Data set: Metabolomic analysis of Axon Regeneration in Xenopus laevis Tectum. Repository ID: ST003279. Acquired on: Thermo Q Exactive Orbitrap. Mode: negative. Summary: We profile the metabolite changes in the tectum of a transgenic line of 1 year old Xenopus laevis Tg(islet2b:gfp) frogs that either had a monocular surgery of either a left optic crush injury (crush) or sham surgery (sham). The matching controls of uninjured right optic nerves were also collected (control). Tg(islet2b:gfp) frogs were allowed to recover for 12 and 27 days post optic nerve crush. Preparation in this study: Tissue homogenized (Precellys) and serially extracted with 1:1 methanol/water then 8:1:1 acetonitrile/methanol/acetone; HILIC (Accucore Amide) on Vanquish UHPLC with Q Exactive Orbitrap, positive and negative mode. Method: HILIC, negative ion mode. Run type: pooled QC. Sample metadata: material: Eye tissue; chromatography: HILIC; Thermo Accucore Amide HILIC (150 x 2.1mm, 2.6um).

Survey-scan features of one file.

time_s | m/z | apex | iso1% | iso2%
140 | 256.8221 | 6.8e3 | - | -
140 | 213.9731 | 5.8e3 | - | -
140 | 301.7694 | 4.9e3 | - | -
140 | 261.1437 | 4.5e3 | - | -
140 | 87.7198 | 4.0e3 | - | -
140 | 308.1715 | 3.7e3 | - | -
141 | 107.9927 | 3.9e4 | - | -
141 | 138.0046 | 2.0e4 | - | -
141 | 105.9593 | 2.0e4 | - | -
141 | 131.0353 | 4.5e3 | - | -
142 | 82.9529 | 1.3e5 | - | -
142 | 187.8604 | 2.6e4 | - | -
142 | 300.0969 | 2.3e4 | - | -
142 | 197.8028 | 1.7e4 | - | -
142 | 195.8057 | 1.5e4 | - | -
146 | 186.1031 | 1.0e5 | - | -
146 | 164.0041 | 3.6e4 | - | -
147 | 137.0082 | 3.1e4 | - | -
147 | 197.8126 | 2.2e4 | - | -
147 | 118.0135 | 1.1e4 | - | -
147 | 105.0182 | 8.9e3 | - | -
147 | 206.7890 | 7.6e3 | - | -
147 | 218.0084 | 7.5e3 | - | -
147 | 267.9531 | 7.0e3 | - | -
147 | 103.0137 | 6.5e3 | - | -
147 | 218.0878 | 5.8e3 | - | -
147 | 197.7787 | 4.0e3 | - | -
147 | 309.9584 | 3.6e3 | - | -
147 | 748.5298 | 3.3e3 | - | -
147 | 197.8361 | 3.3e3 | - | -
148 | 173.0844 | 7.2e4 | - | -
148 | 134.0462 | 6.6e4 | - | -
148 | 68.9944 | 5.7e4 | - | -
148 | 156.0559 | 2.6e4 | - | -
148 | 144.9909 | 2.4e4 | - | -
148 | 223.7985 | 1.4e4 | - | -
148 | 225.7956 | 8.5e3 | - | -
148 | 789.5090 | 4.7e3 | - | -
149 | 162.8383 | 1.5e5 | 6 | 73
149 | 172.1472 | 3.9e3 | - | -
150 | 197.8037 | 2.0e4 | - | -
151 | 198.8080 | 1.2e5 | - | -
151 | 257.8194 | 1.1e5 | - | -
151 | 255.8223 | 1.1e5 | - | -
151 | 155.8734 | 8.6e4 | - | -
151 | 134.0463 | 8.4e4 | - | -
151 | 139.0010 | 8.2e4 | - | -
151 | 136.8610 | 6.7e4 | - | -
151 | 190.9280 | 6.6e4 | - | -
151 | 128.9586 | 5.7e4 | - | -
151 | 187.8605 | 5.7e4 | - | -
151 | 186.0014 | 5.4e4 | - | -
151 | 137.0083 | 4.7e4 | - | -
151 | 135.9701 | 4.7e4 | - | -
151 | 164.0041 | 4.4e4 | - | -
151 | 123.9011 | 4.1e4 | - | -
151 | 300.0970 | 4.1e4 | 15 | -
151 | 180.9726 | 3.8e4 | - | -
151 | 138.8592 | 3.7e4 | - | -
151 | 189.8576 | 3.5e4 | - | -
151 | 231.9316 | 3.1e4 | - | -
151 | 248.9607 | 3.1e4 | - | -
151 | 197.8028 | 3.0e4 | - | -
151 | 129.9748 | 3.0e4 | - | -
151 | 157.8718 | 2.7e4 | - | -
151 | 180.8991 | 2.0e4 | - | -
151 | 170.8702 | 2.0e4 | - | -
151 | 221.8004 | 1.9e4 | - | -
151 | 158.8459 | 1.9e4 | - | -
151 | 125.8992 | 1.7e4 | - | -
151 | 221.8523 | 1.7e4 | - | -
151 | 157.8702 | 1.7e4 | - | -
151 | 125.8981 | 1.5e4 | - | -
151 | 146.9378 | 1.4e4 | - | -
151 | 163.8463 | 1.4e4 | - | -
151 | 159.8687 | 1.3e4 | - | -
151 | 199.7997 | 1.3e4 | - | -
151 | 382.1638 | 1.3e4 | - | -
151 | 219.8552 | 1.2e4 | - | -
151 | 196.9466 | 1.2e4 | - | -
151 | 172.8672 | 1.2e4 | - | -
151 | 206.7891 | 1.2e4 | - | -
151 | 288.0881 | 1.2e4 | - | -
151 | 172.0812 | 1.2e4 | - | -
151 | 177.8442 | 1.1e4 | - | -
151 | 181.8369 | 1.1e4 | - | -
151 | 146.9651 | 1.1e4 | - | -
151 | 329.1317 | 1.0e4 | - | -
151 | 172.0204 | 9.2e3 | - | -
151 | 222.8112 | 9.1e3 | - | -
151 | 387.0783 | 9.1e3 | - | -
151 | 203.8441 | 8.4e3 | - | -
151 | 164.8992 | 8.4e3 | - | -
151 | 286.0727 | 7.8e3 | - | -
151 | 182.8961 | 7.6e3 | - | -
151 | 305.9635 | 7.0e3 | - | -
151 | 231.9457 | 6.8e3 | - | -
151 | 197.9628 | 5.9e3 | - | -
151 | 224.0772 | 5.9e3 | - | -
151 | 87.7238 | 5.7e3 | - | -
151 | 276.1105 | 5.4e3 | - | -
151 | 332.9224 | 5.3e3 | - | -
151 | 172.0760 | 4.8e3 | - | -
151 | 152.9246 | 4.8e3 | - | -
151 | 197.7334 | 4.6e3 | - | -
151 | 145.9489 | 4.6e3 | - | -
151 | 309.0668 | 4.1e3 | - | -
151 | 144.8933 | 3.8e3 | - | -
151 | 172.0628 | 3.8e3 | - | -
151 | 146.9075 | 3.6e3 | - | -
151 | 172.0586 | 3.6e3 | - | -
151 | 384.1611 | 3.6e3 | - | -
151 | 112.9524 | 3.6e3 | - | -
151 | 172.1168 | 3.4e3 | - | -
151 | 178.8797 | 3.4e3 | - | -
151 | 188.9327 | 3.4e3 | - | -
151 | 169.8734 | 3.3e3 | - | -
155 | 134.8650 | 1.0e5 | - | -
155 | 135.0302 | 8.9e4 | - | -
155 | 107.9927 | 3.8e4 | - | -
155 | 176.8167 | 2.8e4 | - | -
155 | 112.9823 | 1.5e4 | - | -
156 | 172.0834 | 4.2e4 | - | -
156 | 164.0040 | 2.4e4 | - | -
156 | 156.0559 | 2.2e4 | - | -
156 | 195.8057 | 1.4e4 | - | -
156 | 157.8717 | 1.0e4 | - | -
156 | 80.9730 | 8.3e3 | - | -
158 | 178.9766 | 1.5e5 | 3 | -
158 | 162.9816 | 9.9e4 | - | -
158 | 84.9894 | 1.5e4 | - | -
158 | 224.9826 | 1.5e4 | - | -
159 | 112.9815 | 9.1e3 | - | -
159 | 173.0945 | 3.3e3 | - | -
160 | 135.0303 | 1.7e5 | - | -
160 | 193.8151 | 1.6e5 | - | -
160 | 82.9707 | 9.0e4 | - | -
160 | 198.8080 | 7.0e4 | - | -
160 | 128.9586 | 5.5e4 | - | -
160 | 139.0010 | 5.0e4 | - | -
160 | 181.0361 | 4.9e4 | - | -
160 | 107.9927 | 4.6e4 | - | -
160 | 190.9280 | 3.9e4 | - | -
160 | 91.0041 | 3.9e4 | - | -
160 | 129.9748 | 2.0e4 | - | -
160 | 102.9557 | 1.5e4 | - | -
160 | 190.0538 | 9.9e3 | - | -
160 | 91.0055 | 7.2e3 | - | -
160 | 90.9968 | 5.5e3 | - | -
160 | 91.0102 | 5.0e3 | - | -
160 | 432.0968 | 4.7e3 | - | -
160 | 87.7212 | 3.4e3 | - | -
161 | 196.8109 | 6.0e4 | 8 | -
161 | 172.0833 | 5.5e4 | - | -
161 | 197.8132 | 1.5e4 | - | -
161 | 286.0893 | 6.1e3 | - | -
161 | 198.0265 | 4.1e3 | - | -
162 | 164.8353 | 5.2e4 | - | -
162 | 186.0014 | 4.6e4 | - | -
162 | 218.1030 | 2.2e4 | - | -
162 | 232.9296 | 5.4e3 | - | -
162 | 251.1152 | 3.9e3 | - | -
162 | 87.7229 | 3.7e3 | - | -
162 | 183.8340 | 3.4e3 | - | -
163 | 172.0835 | 5.9e4 | - | -
163 | 68.9944 | 5.3e4 | - | -
163 | 300.0969 | 2.8e4 | - | -
163 | 158.8459 | 1.7e4 | - | -
163 | 146.9377 | 7.9e3 | - | -
163 | 163.8386 | 5.1e3 | - | -
164 | 173.0845 | 1.1e5 | - | -
164 | 198.8080 | 6.8e4 | - | -
164 | 128.9586 | 3.4e4 | - | -
164 | 137.0082 | 3.3e4 | - | -
164 | 180.9725 | 3.0e4 | - | -
164 | 156.0559 | 2.9e4 | - | -
164 | 248.9606 | 2.2e4 | - | -
164 | 316.9482 | 9.5e3 | - | -
164 | 146.9651 | 8.0e3 | - | -
164 | 203.0184 | 6.6e3 | - | -
164 | 271.0065 | 6.2e3 | - | -
164 | 297.1534 | 3.5e3 | - | -
165 | 92.0058 | 1.4e5 | - | -
165 | 762.5090 | 4.3e3 | - | -
165 | 272.0625 | 3.8e3 | - | -
165 | 133.9908 | 3.2e3 | - | -
167 | 193.8152 | 1.6e5 | - | -
167 | 196.8110 | 6.1e4 | - | -
167 | 156.0560 | 4.8e4 | - | -
167 | 171.0073 | 4.0e4 | - | -
167 | 218.1031 | 2.9e4 | - | -
167 | 118.0135 | 1.4e4 | - | -
167 | 172.1092 | 9.9e3 | - | -
167 | 288.0883 | 9.2e3 | - | -
167 | 276.1106 | 4.7e3 | - | -
167 | 215.1318 | 4.6e3 | - | -
167 | 138.0187 | 4.4e3 | - | -
167 | 150.0023 | 3.9e3 | - | -
167 | 289.0683 | 3.4e3 | - | -
167 | 216.1415 | 3.3e3 | - | -
